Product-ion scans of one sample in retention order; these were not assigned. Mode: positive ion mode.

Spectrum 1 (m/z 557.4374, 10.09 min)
- large, 20-100%: 557.440
- medium, 5-20%: 167.091 / 185.890 / 242.846 / 299.273 / 311.292 / 318.209 / 345.188 / 367.147 / 440.437 / 457.281 / 554.871 / 555.330 / 555.456

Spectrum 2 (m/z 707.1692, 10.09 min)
- large, 20-100%: 551.325 / 705.450 / 707.168
- medium, 5-20%: 152.070 / 177.112 / 223.063 / 226.053 / 285.003 / 299.073 / 356.071 / 357.066 / 496.276 / 672.920 / 705.515

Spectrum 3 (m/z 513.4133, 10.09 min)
- large, 20-100%: 513.410
- medium, 5-20%: 133.084 / 341.060 / 469.309
- small, 0-5%: 107.086 / 146.913 / 258.273 / 333.161 / 337.797 / 338.348 / 349.247 / 354.812 / 379.809 / 479.151

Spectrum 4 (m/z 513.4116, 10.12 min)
- large, 20-100%: 513.411
- medium, 5-20%: 511.405
- small, 0-5%: 118.955 / 204.093 / 268.809 / 274.272 / 283.262 / 284.215 / 298.283 / 315.178 / 371.158 / 452.154 / 469.307 / 510.845

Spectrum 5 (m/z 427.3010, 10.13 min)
- large, 20-100%: 425.363 / 427.304
- medium, 5-20%: 132.105 / 135.117 / 175.028 / 255.119 / 266.263 / 293.165 / 310.305 / 317.210 / 341.195 / 343.133 / 369.028 / 411.205

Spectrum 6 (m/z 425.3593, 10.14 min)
- large, 20-100%: 425.356
- medium, 5-20%: 109.097 / 135.006 / 204.079 / 277.151 / 284.141 / 377.365
- small, 0-5%: 182.889 / 201.006 / 370.205 / 379.000

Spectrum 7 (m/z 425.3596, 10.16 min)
- large, 20-100%: 425.360
- medium, 5-20%: 95.087 / 184.884 / 324.330 / 369.391
- small, 0-5%: 163.000 / 165.924 / 252.873 / 315.118 / 344.202 / 367.205 / 377.245 / 381.318 / 423.339

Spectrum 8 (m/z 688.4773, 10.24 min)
- large, 20-100%: 251.093 / 572.389 / 685.430 / 686.447 / 688.475
- medium, 5-20%: 117.088 / 135.119 / 238.142 / 244.138 / 290.137 / 321.330 / 515.344 / 632.408 / 686.496

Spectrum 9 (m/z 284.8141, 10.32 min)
- large, 20-100%: 186.053 / 188.071 / 200.074
- medium, 5-20%: 130.063 / 131.915 / 133.050 / 144.083 / 146.056 / 157.090 / 175.065 / 176.073 / 186.115 / 187.055 / 202.091

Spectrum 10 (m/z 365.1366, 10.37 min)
- large, 20-100%: 83.086 / 88.078 / 93.069 / 107.088 / 120.079 / 149.133 / 183.184 / 231.105 / 235.100 / 256.264 / 284.295 / 310.015 / 321.288 / 349.330

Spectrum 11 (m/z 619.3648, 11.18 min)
- large, 20-100%: 176.061 / 619.364
- medium, 5-20%: 129.101 / 144.076 / 203.965 / 226.947 / 242.852 / 288.001 / 428.088 / 460.174 / 473.367 / 485.371 / 515.325 / 617.385

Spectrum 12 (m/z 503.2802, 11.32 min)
- large, 20-100%: 184.886 / 457.281 / 503.281
- medium, 5-20%: 176.063 / 184.986 / 187.029 / 194.019 / 203.103 / 236.993 / 295.153 / 301.091 / 388.467 / 459.901 / 461.250

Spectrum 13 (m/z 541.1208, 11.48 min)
- large, 20-100%: 175.036 / 283.046 / 541.118
- medium, 5-20%: 80.949 / 158.963 / 176.073 / 181.020 / 275.284 / 281.293 / 282.302 / 300.064 / 317.192 / 328.948 / 401.002

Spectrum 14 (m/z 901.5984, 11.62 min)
- large, 20-100%: 157.125 / 200.121 / 204.129 / 229.143 / 233.175 / 255.164 / 258.046 / 271.131 / 273.188 / 331.726 / 345.217 / 705.452 / 800.000 / 901.602

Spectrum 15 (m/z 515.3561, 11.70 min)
- large, 20-100%: 283.257 / 515.352
- medium, 5-20%: 158.962 / 187.910 / 208.883 / 291.297 / 345.121 / 351.793 / 354.809 / 370.959 / 470.315 / 475.845 / 498.880 / 513.404

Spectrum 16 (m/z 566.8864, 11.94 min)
- large, 20-100%: 226.949
- medium, 5-20%: 64.094 / 132.986 / 137.042 / 176.067 / 215.179 / 221.137 / 262.942 / 341.035 / 362.939 / 382.869 / 431.114 / 499.395 / 503.281

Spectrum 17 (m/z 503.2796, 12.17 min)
- large, 20-100%: 503.278
- medium, 5-20%: 107.968 / 157.087 / 161.018 / 163.053 / 168.076 / 176.063 / 226.949 / 275.108 / 301.183 / 399.245 / 457.272 / 501.351 / 501.387

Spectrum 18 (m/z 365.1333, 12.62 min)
- large, 20-100%: 90.977 / 124.113 / 132.988 / 162.050 / 174.017 / 174.048 / 199.074 / 201.197 / 222.145 / 250.158 / 280.237 / 282.976 / 319.049 / 352.277

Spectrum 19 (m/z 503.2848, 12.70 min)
- large, 20-100%: 176.066 / 457.275 / 503.284
- medium, 5-20%: 162.051 / 163.030 / 174.051 / 175.037 / 176.085 / 190.908 / 230.980 / 357.184 / 368.115 / 369.150 / 498.781

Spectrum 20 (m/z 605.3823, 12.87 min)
- large, 20-100%: 537.394 / 538.402 / 603.405
- medium, 5-20%: 119.048 / 133.082 / 176.064 / 301.244 / 345.196 / 426.405 / 437.241 / 537.460 / 539.396 / 602.551 / 603.156

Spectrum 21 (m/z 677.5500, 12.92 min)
- large, 20-100%: 495.371 / 551.440 / 663.600 / 677.548
- medium, 5-20%: 247.248 / 272.102 / 496.364 / 537.506 / 552.446 / 607.513 / 607.599 / 608.523 / 663.706 / 673.649

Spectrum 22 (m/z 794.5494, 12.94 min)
- large, 20-100%: 130.159 / 131.161 / 551.327 / 607.389 / 608.397 / 663.458 / 664.457 / 665.462
- medium, 5-20%: 132.103 / 495.268 / 537.399 / 552.334 / 607.497 / 664.520

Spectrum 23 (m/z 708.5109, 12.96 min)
- large, 20-100%: 495.266 / 551.327 / 552.329 / 607.390 / 608.395 / 663.453 / 664.455
- medium, 5-20%: 345.856 / 496.271 / 551.434 / 553.336 / 609.399 / 665.457 / 708.501

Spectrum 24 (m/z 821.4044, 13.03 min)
- large, 20-100%: 214.132 / 685.427 / 686.433 / 686.497
- medium, 5-20%: 101.063 / 117.090 / 145.086 / 162.099 / 186.125 / 215.169 / 429.312 / 475.292 / 687.437 / 819.550

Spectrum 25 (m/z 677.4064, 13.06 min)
- large, 20-100%: 495.262 / 551.326 / 552.331 / 607.388 / 663.455 / 664.451 / 677.406
- medium, 5-20%: 318.297 / 439.198 / 495.766 / 496.263 / 538.395 / 608.394 / 663.342

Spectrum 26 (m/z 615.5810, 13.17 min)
- large, 20-100%: 226.951 / 615.578
- medium, 5-20%: 87.046 / 99.048 / 110.036 / 163.001 / 216.924 / 243.945 / 284.974 / 388.852 / 505.344 / 594.914 / 612.922 / 613.348

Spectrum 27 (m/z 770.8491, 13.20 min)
- large, 20-100%: 158.964 / 226.950 / 294.937 / 362.926 / 430.911
- medium, 5-20%: 104.118 / 109.091 / 110.071 / 111.094 / 227.982 / 228.954 / 298.023 / 363.928 / 498.894

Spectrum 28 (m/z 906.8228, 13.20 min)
- large, 20-100%: 226.951 / 242.283 / 243.287 / 294.940 / 362.927 / 430.912 / 498.893 / 607.387 / 663.452
- medium, 5-20%: 158.964 / 247.168 / 566.886 / 631.819 / 634.868

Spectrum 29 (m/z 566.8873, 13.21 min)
- large, 20-100%: 158.964 / 226.951
- medium, 5-20%: 90.977 / 107.966 / 159.971 / 190.790 / 226.878 / 227.950 / 282.272 / 284.299 / 312.325 / 362.926 / 430.925 / 564.544

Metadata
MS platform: maXis
Run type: blank
Data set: CF Strains Todd Hewitt Agar
Repository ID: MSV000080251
